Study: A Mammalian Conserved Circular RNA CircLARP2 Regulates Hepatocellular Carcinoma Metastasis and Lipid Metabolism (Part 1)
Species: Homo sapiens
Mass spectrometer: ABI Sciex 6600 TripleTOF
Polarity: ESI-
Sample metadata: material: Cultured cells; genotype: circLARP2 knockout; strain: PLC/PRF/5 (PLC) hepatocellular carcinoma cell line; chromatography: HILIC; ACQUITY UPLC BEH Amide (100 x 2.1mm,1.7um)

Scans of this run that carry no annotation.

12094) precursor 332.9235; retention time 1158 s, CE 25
78.0412; 39
84.9501; 32
87.0728; 37
94.9243; 41
112.9849; 1000
180.9729; 51
196.8865; 51
265.1492; 253

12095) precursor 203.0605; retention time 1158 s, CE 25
92.9267; 58
99.9250; 97
114.9380; 281
115.9202; 92
116.9282; 58
116.9390; 101
118.9662; 83
145.0504; 64
156.9990; 72
159.8947; 67
160.8922; 415
161.0128; 1000
161.8931; 58
203.0601; 229

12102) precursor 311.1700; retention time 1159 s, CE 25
92.9270; 27
102.9564; 6
146.9607; 25
174.9558; 342
217.1436; 7
217.9474; 7
242.9436; 10
251.2614; 6
311.1696; 1000

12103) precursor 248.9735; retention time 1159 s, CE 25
112.9849; 1000
180.9730; 24
248.9739; 604

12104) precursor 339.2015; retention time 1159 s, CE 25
102.9564; 11
112.9850; 18
114.9376; 10
119.9464; 16
159.9470; 8
182.1185; 8
203.9360; 27
215.1483; 23
271.2276; 12
339.2012; 1000

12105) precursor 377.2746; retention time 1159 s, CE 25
104.9530; 1000
112.9848; 335
157.0116; 125
172.9418; 105
184.0511; 71
214.9007; 152
226.2066; 70
236.9261; 67
240.9291; 144
309.1734; 80

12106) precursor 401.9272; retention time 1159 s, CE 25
112.9851; 78
129.9752; 1000
191.9441; 64
197.9643; 76
214.9117; 117
288.2079; 76

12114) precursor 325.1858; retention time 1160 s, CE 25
102.9555; 11
104.9529; 33
112.9851; 8
121.9434; 27
144.9033; 7
189.0084; 24
265.1485; 16
325.1855; 1000

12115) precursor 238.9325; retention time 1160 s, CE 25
102.9561; 1000
111.0081; 14
112.9849; 111
170.9440; 25
171.0118; 20
171.1027; 20
195.1400; 18
214.0218; 23

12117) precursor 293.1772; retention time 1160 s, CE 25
89.0235; 489
92.9273; 116
112.9852; 117
156.8951; 133
157.0114; 668
164.9274; 60
208.0646; 65
220.1472; 161
221.1551; 855
236.1061; 1000
253.0540; 49
293.1797; 684

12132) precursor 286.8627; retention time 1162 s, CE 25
92.9272; 1000
102.9563; 88
150.8871; 77
214.1234; 110
214.1458; 106
218.9831; 125
250.1279; 46

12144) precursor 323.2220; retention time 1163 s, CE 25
102.9560; 1000
104.9529; 322
112.9851; 247
119.9464; 908
129.9753; 280
213.8059; 65
255.2341; 723
265.1480; 434
323.2220; 376

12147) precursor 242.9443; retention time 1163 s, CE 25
92.9273; 19
122.8940; 32
130.1354; 11
146.9607; 271
148.9561; 21
158.9769; 12
174.9559; 1000
189.0075; 22
216.1649; 16
216.1886; 12

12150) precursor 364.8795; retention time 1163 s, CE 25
80.0170; 76
92.9272; 1000
102.9562; 756
160.9154; 96
170.9441; 104
197.0113; 63
215.2169; 161
228.9029; 233
297.1545; 244

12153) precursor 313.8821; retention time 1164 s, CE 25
92.9273; 103
119.9463; 1000
166.1085; 56
215.1275; 103
245.9852; 69

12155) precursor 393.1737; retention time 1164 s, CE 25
102.9561; 134
104.9529; 201
112.9852; 85
144.9034; 77
146.9651; 76
188.8933; 90
189.0070; 215
199.8921; 68
217.8424; 67
303.6671; 60
325.1858; 1000

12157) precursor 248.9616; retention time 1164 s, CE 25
112.9849; 1000
180.9729; 27

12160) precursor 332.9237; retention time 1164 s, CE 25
112.9850; 1000
180.9733; 49
196.8858; 49
216.7979; 42
265.1487; 214
305.8895; 30
312.0545; 33

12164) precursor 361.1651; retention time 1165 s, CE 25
89.0237; 265
112.9847; 108
157.0115; 1000
221.1544; 419
224.9968; 99
236.1062; 844
255.7616; 99
259.2270; 84
293.1766; 595
361.1645; 123

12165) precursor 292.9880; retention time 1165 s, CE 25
89.0236; 412
92.9273; 89
112.9849; 85
156.8949; 130
157.0115; 524
170.0976; 53
220.1470; 147
221.1550; 644
236.1058; 1000
259.1321; 53

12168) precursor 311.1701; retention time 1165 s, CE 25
92.9273; 34
102.9562; 11
141.0717; 6
146.9600; 29
174.9560; 318
217.1433; 8
242.9442; 9
311.1698; 1000

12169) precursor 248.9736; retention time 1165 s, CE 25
112.9849; 1000
180.9726; 20
248.9740; 566

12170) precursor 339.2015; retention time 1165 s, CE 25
102.9558; 14
104.9531; 9
112.9845; 13
114.0749; 8
119.9460; 18
203.9366; 20
215.1591; 15
335.1442; 9
339.2010; 1000

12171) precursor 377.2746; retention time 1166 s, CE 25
102.9557; 74
104.9531; 1000
112.9847; 233
172.0231; 64
172.9410; 117
240.9311; 89

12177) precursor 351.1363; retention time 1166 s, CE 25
102.9565; 236
112.9851; 187
146.9665; 487
146.9826; 871
157.0114; 216
221.1550; 225
236.1065; 328
253.9454; 109
283.2654; 1000
293.1799; 185
307.0243; 184
333.0027; 128
351.1356; 461

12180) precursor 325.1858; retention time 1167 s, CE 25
92.9270; 7
102.9558; 9
104.9531; 33
112.9850; 10
119.9460; 8
121.9431; 21
129.9753; 6
144.9031; 12
167.9942; 6
189.0077; 29
214.0083; 12
265.1477; 17
325.1855; 1000

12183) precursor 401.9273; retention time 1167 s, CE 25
112.9849; 72
129.9751; 1000
171.1281; 67
197.9638; 109
214.9162; 112

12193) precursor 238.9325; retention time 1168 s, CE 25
102.9561; 1000
112.9850; 92
170.9443; 28
171.0116; 12
171.0655; 15
171.1028; 15
181.0534; 15
195.1390; 16

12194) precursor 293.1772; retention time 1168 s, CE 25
89.0235; 539
112.9854; 48
119.9470; 59
127.8426; 49
156.8956; 123
157.0116; 589
164.9267; 49
186.9821; 55
220.1475; 181
221.1550; 756
236.1057; 1000
293.1787; 630

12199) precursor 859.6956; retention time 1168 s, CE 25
192.9098; 156
257.7377; 177
531.2885; 158
568.5746; 194
799.6680; 1000

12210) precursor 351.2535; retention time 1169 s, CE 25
89.0234; 96
95.1185; 75
102.9561; 194
107.0358; 74
146.9652; 220
146.9825; 643
157.0116; 135
221.1554; 126
236.1056; 331
283.2652; 1000
293.1778; 156
323.3737; 78
333.0046; 109
351.2523; 388

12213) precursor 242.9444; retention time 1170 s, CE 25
92.9271; 20
122.8936; 45
146.9608; 267
148.9560; 13
174.9559; 1000
189.0086; 14
192.0752; 11
195.9353; 12
216.1756; 25

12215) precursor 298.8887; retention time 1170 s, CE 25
94.9243; 1000
102.9561; 288
104.9530; 297
162.9117; 58
216.2240; 65
235.7476; 36
259.2930; 51
271.0050; 57

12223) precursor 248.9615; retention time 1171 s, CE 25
112.9849; 1000
180.9729; 20

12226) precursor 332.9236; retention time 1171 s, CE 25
94.9242; 44
112.9849; 1000
139.0060; 38
146.9656; 40
172.9365; 30
177.1688; 38
180.9729; 65
265.1478; 240

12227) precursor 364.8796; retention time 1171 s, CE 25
80.9020; 82
92.9271; 1000
102.9561; 848
112.9847; 103
116.0660; 77
160.9152; 156
170.9445; 151
215.2102; 148
228.9027; 313
269.9189; 86
297.1530; 426

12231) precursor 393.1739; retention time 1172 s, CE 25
92.9275; 68
102.9561; 71
104.9533; 227
121.9431; 89
124.9199; 65
144.9043; 75
189.0082; 131
217.8690; 62
325.1855; 1000

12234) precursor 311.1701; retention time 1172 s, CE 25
92.9269; 25
102.9557; 11
104.9635; 6
146.9604; 25
174.9560; 306
206.1482; 6
217.1463; 8
242.9435; 9
267.0284; 6
279.1030; 6
311.1698; 1000

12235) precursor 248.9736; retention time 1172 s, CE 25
112.9849; 1000
180.9727; 21
248.9740; 569

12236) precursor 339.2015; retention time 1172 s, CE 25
85.8676; 9
102.9565; 10
112.9851; 17
119.9463; 21
126.9041; 11
158.9282; 12
175.0437; 10
203.9368; 17
215.1637; 17
249.1191; 10
249.1499; 8
271.2278; 15
339.2014; 1000

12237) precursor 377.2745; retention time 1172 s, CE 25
102.9559; 123
104.9531; 1000
112.9852; 456
157.0115; 88
172.9411; 132
174.0016; 96
240.9296; 174
241.8941; 86

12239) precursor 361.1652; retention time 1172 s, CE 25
89.0236; 329
92.9276; 103
112.9852; 127
156.8963; 120
157.0116; 1000
221.1548; 533
236.1065; 760
293.1776; 693
361.1621; 204

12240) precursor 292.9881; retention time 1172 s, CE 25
89.0235; 471
92.9271; 87
95.9716; 54
112.9849; 75
156.8951; 179
157.0117; 541
220.1472; 181
221.1550; 723
236.1060; 1000

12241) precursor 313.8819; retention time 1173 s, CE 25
92.9273; 99
119.9464; 1000
167.0799; 49
213.9543; 64
217.0062; 55
245.9856; 69

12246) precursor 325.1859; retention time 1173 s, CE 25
92.9266; 6
102.9560; 12
104.9533; 35
119.9460; 10
121.9433; 15
144.9039; 7
189.0085; 14
225.1135; 6
265.1477; 11
325.1856; 1000

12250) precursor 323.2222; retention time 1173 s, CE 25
94.9240; 54
102.9560; 1000
104.9533; 213
112.9853; 240
119.9464; 734
124.8653; 57
129.9755; 220
146.9659; 73
186.9402; 101
255.2340; 690
265.1491; 417
323.2224; 281

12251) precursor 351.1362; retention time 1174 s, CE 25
98.9560; 127
102.9562; 268
140.1683; 123
140.1801; 104
142.9465; 141
146.9672; 497
146.9822; 818
157.0112; 250
215.0151; 245
221.1549; 139
236.1065; 390
283.2655; 1000
293.1784; 179
307.0278; 138
333.0010; 179
351.1371; 532

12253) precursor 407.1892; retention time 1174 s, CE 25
75.8767; 114
79.0490; 98
92.9276; 99
102.9564; 231
104.9532; 131
112.9853; 121
117.1327; 111
119.9465; 153
194.9557; 112
213.9414; 320
301.9516; 131
339.2016; 1000
379.4495; 121

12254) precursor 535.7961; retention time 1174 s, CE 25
125.0570; 418
170.1031; 491
329.7871; 1000
403.7904; 453
415.3919; 448
520.1238; 462

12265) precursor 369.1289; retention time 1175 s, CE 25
92.9274; 120
96.9212; 81
104.9528; 99
164.9272; 722
174.9562; 284
179.8707; 84
188.9423; 145
231.1194; 73
232.9121; 135
232.9337; 220
232.9573; 80
311.1696; 1000
369.1290; 120

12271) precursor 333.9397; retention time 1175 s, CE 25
101.1070; 27
112.9849; 47
129.9752; 1000
138.9518; 27
266.1515; 35
275.7066; 24
